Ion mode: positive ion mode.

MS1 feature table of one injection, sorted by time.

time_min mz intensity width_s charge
2.45 627.323 4.2e3 2 2
2.45 513.264 4.0e3 2 -
2.45 155.155 1.6e4 2 -
2.45 359.228 8.2e3 2 -
2.45 440.213 6.0e3 2 -
2.45 372.459 4.4e3 2 -
2.46 421.449 7.9e3 2 -
2.46 421.702 7.3e3 2 -
2.46 272.936 6.5e3 3 -
2.46 561.596 4.6e3 2 3
2.46 118.123 4.4e3 2 -
2.46 549.279 2.3e4 3 3
2.46 470.252 5.0e3 2 3
2.46 398.236 4.0e3 3 -
2.46 822.914 3.8e3 2 2
2.47 651.806 2.1e4 2 2
2.47 447.523 1.4e4 2 3
2.47 587.295 9.1e3 3 2
2.47 341.119 7.1e3 2 -
2.47 418.729 5.8e3 3 2
2.47 452.545 4.6e3 3 3
2.47 502.261 4.4e3 3 -
2.47 486.290 3.7e3 1 -
2.48 674.685 2.1e4 2 3
2.48 405.615 1.9e4 2 -
2.48 507.021 1.8e4 2 -
2.48 516.005 1.4e4 2 2
2.48 515.753 1.4e4 2 2
2.48 319.136 1.3e4 2 -
2.48 412.808 1.1e4 2 -
2.48 413.008 9.7e3 2 -
2.48 405.819 8.8e3 2 -
2.48 413.207 7.0e3 3 -
2.48 481.221 7.0e3 3 3
2.48 675.690 6.9e3 2 -
2.48 389.555 6.5e3 2 -
2.48 436.197 6.4e3 2 -
2.48 502.012 5.8e3 3 -
2.48 501.766 5.7e3 3 -
2.48 499.198 5.4e3 2 3
